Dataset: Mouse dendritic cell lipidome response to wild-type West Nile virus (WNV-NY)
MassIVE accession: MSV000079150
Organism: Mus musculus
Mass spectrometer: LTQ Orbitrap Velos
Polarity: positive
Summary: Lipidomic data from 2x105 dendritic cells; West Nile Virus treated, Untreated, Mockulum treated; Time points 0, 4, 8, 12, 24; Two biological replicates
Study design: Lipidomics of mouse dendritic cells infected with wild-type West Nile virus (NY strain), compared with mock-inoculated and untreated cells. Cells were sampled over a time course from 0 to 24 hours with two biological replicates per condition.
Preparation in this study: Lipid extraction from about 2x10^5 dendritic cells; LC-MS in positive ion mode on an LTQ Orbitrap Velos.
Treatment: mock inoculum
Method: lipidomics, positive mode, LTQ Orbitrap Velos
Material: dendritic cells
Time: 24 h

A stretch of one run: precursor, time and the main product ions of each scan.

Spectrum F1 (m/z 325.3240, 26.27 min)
strong (>30%): 103.9215 115.0577 217.1970 244.1910 253.2185

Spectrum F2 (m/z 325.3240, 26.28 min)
strong (>30%): 253.2281 307.3155
medium (5-30%): 179.1693 193.2331 217.1562 235.2930 251.3136 271.3107 279.1822 280.2807 289.3406
weak (<5%): 143.1445 293.2702 308.3575 316.1916

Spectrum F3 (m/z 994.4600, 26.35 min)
strong (>30%): 382.2110 476.5240 491.9284 505.4385 508.3588 588.5348 635.7971 655.3292 682.7477 713.2976 715.4023 742.7157 771.7910 849.7512 873.5781 905.6498 908.3138 909.5566 935.6488 974.6591 976.7135
medium (5-30%): 357.2428

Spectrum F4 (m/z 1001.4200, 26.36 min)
strong (>30%): 511.2164 512.2134 513.2157
medium (5-30%): 455.1331 456.1902 457.1372

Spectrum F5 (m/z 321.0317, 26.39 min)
strong (>30%): 146.9772 240.9988
medium (5-30%): 164.9661 174.9420 222.9643 239.0631 254.9952 303.2590 321.0328

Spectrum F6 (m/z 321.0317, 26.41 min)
strong (>30%): 146.9562 241.0237
medium (5-30%): 164.9648 174.9685 223.0284 238.9826 254.9138 303.1060

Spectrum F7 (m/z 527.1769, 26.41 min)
strong (>30%): 527.1772
medium (5-30%): 133.0870 239.0486 240.0535 470.1247 471.1331
weak (<5%): 107.0718 146.8924 185.9924 199.1333 263.2198 266.7457 283.2691 334.0898 337.1911 338.0294 414.0622 427.4521 469.1218 509.2063

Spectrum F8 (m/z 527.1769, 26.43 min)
strong (>30%): 470.2233 471.1412 509.5182 510.4346
medium (5-30%): 469.2300 508.7431
weak (<5%): 327.2457 472.1591

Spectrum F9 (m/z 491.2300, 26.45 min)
strong (>30%): 435.1635 491.2264
medium (5-30%): 378.0966 379.0998 434.1626
weak (<5%): 117.0115 280.2627 321.0269 322.0352 323.0391 377.0974

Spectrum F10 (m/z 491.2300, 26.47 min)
strong (>30%): 379.1161 434.2257 435.1871
medium (5-30%): 377.1168 378.1174

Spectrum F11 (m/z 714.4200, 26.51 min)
strong (>30%): 280.3000 281.1973 282.3209 377.0986 433.1077 434.1101 435.1473 697.6113 714.4253
medium (5-30%): 263.1798 264.3185 283.2978 378.2325 379.0317 456.7656 669.3555 670.2454 671.4087 678.5292 679.6371 682.2823 696.5199

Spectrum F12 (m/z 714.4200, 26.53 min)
strong (>30%): 280.2957 281.2906 282.3203 377.1860 433.1854 434.2173 435.2752 697.6458
medium (5-30%): 245.2165 263.2658 265.2866 370.2275 378.2256 379.2049 482.3271 600.0191 656.4269 657.7734 658.5909 671.2524 696.6010 705.7700

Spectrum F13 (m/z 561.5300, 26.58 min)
strong (>30%): 331.0892 505.0992
medium (5-30%): 245.2230 274.1526 275.0266 280.2666 332.0912 449.0337 466.0187 506.1047 539.6246
weak (<5%): 94.9019 120.0686 165.1884 226.0861 251.9641 353.1185 507.8020

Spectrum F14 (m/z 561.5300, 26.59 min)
strong (>30%): 280.3466 281.2586 282.2774 331.1148 505.1050
medium (5-30%): 332.2173 333.2970 448.9945 451.3066 487.2092 503.3365 506.0732 526.6835 543.4344 544.4067 545.1377 553.3752
weak (<5%): 264.1937

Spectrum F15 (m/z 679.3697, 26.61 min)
strong (>30%): 291.2085 619.4863 623.3245 645.0842 661.5600 662.5460
medium (5-30%): 292.2045 329.2238 382.2502 397.2654 400.2094 408.3594 421.3431 437.2627 473.4598 491.4139 577.2906 580.1921 621.5813 622.2020 633.2782 638.9039

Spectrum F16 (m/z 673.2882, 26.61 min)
strong (>30%): 561.1620 617.2254
medium (5-30%): 198.9939 331.0891 387.1523 505.0987 673.2886

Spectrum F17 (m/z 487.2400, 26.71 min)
strong (>30%): 235.1161 281.0417 431.2142
medium (5-30%): 217.0749

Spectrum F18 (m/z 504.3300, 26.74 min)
strong (>30%): 275.0261 331.0894 375.1754 431.2385
medium (5-30%): 108.0454 175.0176 217.1016 218.1058 239.0486 319.1118 448.1762 449.0365 487.3030

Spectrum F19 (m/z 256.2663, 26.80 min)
strong (>30%): 102.0582 220.2414 238.2406
medium (5-30%): 116.1568 125.1657 137.1700 139.1732 155.0966 158.1480 172.2023 180.0891 181.1903 200.1929 201.1845 206.1492 219.2076 224.1728
weak (<5%): 107.1224 221.2590

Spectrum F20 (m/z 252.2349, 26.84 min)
strong (>30%): 210.0013 234.2701 235.2827
medium (5-30%): 81.0702 99.0296 109.0161 111.9758 117.0617 176.0350 180.0048 182.1032 184.2239 192.1701 193.0959 194.0761 198.2415 207.1628 211.0578 216.0317 217.1818 233.1436 243.0585

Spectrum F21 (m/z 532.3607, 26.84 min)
strong (>30%): 375.1750 431.2378 487.3009
medium (5-30%): 532.3591

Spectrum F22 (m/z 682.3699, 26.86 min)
strong (>30%): 206.0597 283.1485 525.1840 581.2477
medium (5-30%): 159.0218 215.0862 227.0856 256.1117 283.2645 312.1753 337.0240 371.2016 393.0906 412.2250 637.3077
weak (<5%): 200.0497 430.2376 458.1873

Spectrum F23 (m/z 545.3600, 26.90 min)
strong (>30%): 487.2582 527.4684
medium (5-30%): 151.1763 353.2881 357.3487 413.3899 455.4358 485.5627 489.2163 500.3966 501.5190 510.4055 528.6689 530.1147
weak (<5%): 300.3504 379.0241 448.9764 537.5825

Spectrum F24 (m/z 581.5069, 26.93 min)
strong (>30%): 393.0900 525.1849
medium (5-30%): 147.1180 239.0490 337.0265 469.1217
weak (<5%): 295.1123

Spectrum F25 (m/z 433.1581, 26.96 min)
strong (>30%): 377.0726
medium (5-30%): 244.9609 279.0638 321.0541 335.1361 415.3141 416.3833

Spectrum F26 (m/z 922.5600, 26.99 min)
strong (>30%): 498.3494 506.3769 643.4005 646.6780 837.0320 892.5067 904.2872 905.6293
medium (5-30%): 234.8334 312.2800 355.8316 465.4853 548.1998 641.4493 667.2170 668.5173 678.5055 706.5995 748.7595 797.2195 903.4022 911.3550

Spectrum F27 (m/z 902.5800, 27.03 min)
strong (>30%): 603.5497 605.3137 622.7041 623.4801 690.4454 702.4155 846.7129 885.5939
medium (5-30%): 271.7953 311.3175 415.3635 461.8221 589.1586 601.6411 631.7114 697.4452 742.3647 784.2498 805.5284 843.5361 858.8999 871.2512

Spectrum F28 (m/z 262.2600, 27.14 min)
strong (>30%): 245.1964
medium (5-30%): 81.1096 123.1356 135.1040 149.1375 161.1445 163.0901 165.2164 175.1491
weak (<5%): 133.1741 137.1037 151.1628 207.2178

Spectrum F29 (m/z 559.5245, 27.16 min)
strong (>30%): 280.2538 542.5530
medium (5-30%): 263.2054 416.6748 524.4880
weak (<5%): 525.4985

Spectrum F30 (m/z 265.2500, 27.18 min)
strong (>30%): 246.1857 247.1758
medium (5-30%): 81.0768 95.0753 97.1279 109.1012 111.1027 123.1286 124.0588 135.0569 149.0880 150.0543 151.0768 152.1503 163.0987 164.0621 177.1318 191.1957 245.2529
weak (<5%): 110.1004 137.1525 139.1384

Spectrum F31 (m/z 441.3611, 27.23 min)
strong (>30%): 369.2988 423.3342
medium (5-30%): 297.1878 351.2781

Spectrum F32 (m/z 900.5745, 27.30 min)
strong (>30%): 621.4403
medium (5-30%): 305.2818 311.2583 404.4014 443.4965 509.1802 601.6514 622.5696 630.5265 649.5845 682.4304 711.5970 730.7218 736.9756 770.9495 780.7443 794.4749 838.4641 844.4878 854.5509 882.7854 883.6774

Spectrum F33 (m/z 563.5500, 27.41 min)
strong (>30%): 280.2231 282.1856 284.3353 503.4834 545.3899
medium (5-30%): 191.0975 265.3171 281.2508 283.2139 363.0629 451.0712 489.3698 501.4574 505.8963 520.3783 521.0206 527.2314 531.4448 532.4685 546.2812 546.9958 554.5310

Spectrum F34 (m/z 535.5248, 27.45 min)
strong (>30%): 280.2627 503.0912 518.5251 519.1876
medium (5-30%): 256.2137 263.2787 268.2767 281.0508 434.2645 463.4919 517.4353 526.9001
weak (<5%): 184.1270

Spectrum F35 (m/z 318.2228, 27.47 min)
strong (>30%): 300.1564 301.2362
medium (5-30%): 149.0432 163.0777 177.1399 187.0515 208.1813 217.1539 248.1624 248.9677 258.0921 262.9713 283.3346 302.0271 311.9135
weak (<5%): 203.1607 272.2766

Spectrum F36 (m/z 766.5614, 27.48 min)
strong (>30%): 375.1753
medium (5-30%): 319.1121 431.2379

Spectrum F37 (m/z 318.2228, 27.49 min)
strong (>30%): 263.1661 283.2385 300.2257 301.2211
medium (5-30%): 109.0810 135.1368 149.0793 151.0848 161.1398 163.1524 175.0932 177.1237 178.1859 180.1458 189.1794 203.2003 206.1205 209.0404 259.7204 262.2925 296.1715 301.8577

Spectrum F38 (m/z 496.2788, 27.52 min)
strong (>30%): 216.9917 226.2001 302.2422 478.3398 479.4445
medium (5-30%): 184.1377 313.3760 405.2981 417.1950 423.4471 424.3978 436.4564 440.2892 451.4561 460.3614 461.3442 462.5512 476.3269
weak (<5%): 289.3076 487.0712

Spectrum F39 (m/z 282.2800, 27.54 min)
strong (>30%): 247.2021 265.2072
medium (5-30%): 246.2368 264.2608
weak (<5%): 265.8255

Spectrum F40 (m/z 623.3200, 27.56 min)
strong (>30%): 623.3221
medium (5-30%): 433.1584 434.1608 435.1634
weak (<5%): 147.1180 148.1214 189.1654 239.0452 244.9989 280.1205 295.1123 296.1146 321.0298 377.0950 378.0984 510.1924

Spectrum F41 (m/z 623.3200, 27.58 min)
strong (>30%): 417.1593 511.2105 567.3033
medium (5-30%): 272.2290 273.3132 336.2042 337.2205 361.1360 433.2211 434.2016 435.2044 510.1831 566.3303 615.0778
weak (<5%): 215.1518 241.1440 271.2359 335.2360

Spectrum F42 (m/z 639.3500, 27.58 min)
strong (>30%): 583.2537
medium (5-30%): 394.0933 395.0944 526.1874 527.1906 582.2505

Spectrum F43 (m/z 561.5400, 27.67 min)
strong (>30%): 280.2431 282.3266
medium (5-30%): 245.2569 263.2791 450.3374 505.4014 543.5287
weak (<5%): 526.6686

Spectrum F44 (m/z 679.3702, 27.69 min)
strong (>30%): 438.2802 494.2711 549.5162 550.2947 635.5358 661.4811 662.5580
medium (5-30%): 310.2982 339.1901 363.4284 370.1057 400.1863 412.2762 505.3488 564.8063 590.4690 594.1152 595.2095 621.5610 644.7081 650.2731 664.7550

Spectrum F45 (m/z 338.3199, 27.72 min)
strong (>30%): 303.3457 320.3049 321.3244
medium (5-30%): 170.1230 226.0520 237.3010 240.2251 265.2271 267.2618 268.2701 274.1617 285.2718 292.2500 293.2707 322.3407
weak (<5%): 198.2459 212.0440 235.1643 241.0441 243.2555 254.3113 264.1608

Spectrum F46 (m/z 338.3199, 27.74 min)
strong (>30%): 320.2855 321.3027
medium (5-30%): 170.1770 195.1885 212.0982 226.1372 240.0232 251.2821 254.1207 263.3028 267.2460 296.2884 322.1948 329.1572
weak (<5%): 163.1597 165.1698 239.1867 315.6567

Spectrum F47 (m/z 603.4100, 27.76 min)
strong (>30%): 545.3655
medium (5-30%): 540.4689 585.6183 594.9742
weak (<5%): 547.3831 586.4715

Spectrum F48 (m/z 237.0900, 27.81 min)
strong (>30%): 116.9691 195.0379
medium (5-30%): 134.9798

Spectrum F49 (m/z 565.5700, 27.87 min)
strong (>30%): 282.2327 284.2151 509.1905
medium (5-30%): 271.1137 279.1233 281.2554 283.2532 309.3386 335.2258 453.0914 510.2221 547.6274 556.6088
weak (<5%): 241.2009 548.3396

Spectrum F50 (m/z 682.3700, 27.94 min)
strong (>30%): 581.2480 637.3104
medium (5-30%): 228.1978 525.1827

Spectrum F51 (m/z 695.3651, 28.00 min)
strong (>30%): 324.9342 631.4874 637.5453 639.2191 677.4442 678.5909 684.2086
medium (5-30%): 271.1431 283.2783 359.3342 408.2448 514.5016 516.2587 557.4946 575.6313 598.0412 622.2821 624.5687 639.8538 649.3430 653.4065 660.2883

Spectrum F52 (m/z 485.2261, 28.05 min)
strong (>30%): 429.1443
medium (5-30%): 241.1560 271.1695 335.1760 373.1185 485.2221
weak (<5%): 215.1063 417.2185

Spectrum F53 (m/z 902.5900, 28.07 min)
strong (>30%): 603.5936 784.2131 884.7882
medium (5-30%): 277.2439 281.3379 309.3244 510.3399 550.2579 607.7835 717.7003 731.2231 782.4606 786.6218 826.5049 842.3733 857.0201 857.7107 866.4114 876.4249 884.0875 887.1052 890.1273

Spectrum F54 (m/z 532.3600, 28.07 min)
strong (>30%): 375.1753 431.2383
medium (5-30%): 319.1123 487.3012
weak (<5%): 532.3591

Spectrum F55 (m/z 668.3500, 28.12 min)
strong (>30%): 387.1971 433.1585 639.3275
medium (5-30%): 331.1340 369.1865 377.0953 583.2648 623.3235 668.3545

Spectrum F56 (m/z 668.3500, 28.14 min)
strong (>30%): 639.3555
medium (5-30%): 433.1734 583.3700 623.3597

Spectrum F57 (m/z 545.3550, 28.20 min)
strong (>30%): 353.1906
medium (5-30%): 165.0327 193.1373 241.0636 297.1280 489.2567

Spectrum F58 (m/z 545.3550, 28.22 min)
strong (>30%): 353.2029 489.3314
medium (5-30%): 513.4208 527.5228 528.5171 536.5266
weak (<5%): 354.1670

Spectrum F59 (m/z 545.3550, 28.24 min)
strong (>30%): 353.1774 489.3293
medium (5-30%): 513.3485 527.5094 528.4046 536.5150
weak (<5%): 297.1812 433.3521

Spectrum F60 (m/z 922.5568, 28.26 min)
strong (>30%): 638.2684 643.3856 669.6824 869.5870 904.4873 905.7678 910.3752
medium (5-30%): 284.1320 428.2608 498.2429 526.2931 558.5126 639.4158 660.1844 685.3152 752.8363 762.2646 784.6085 833.5957 864.4355 887.4973 913.4965
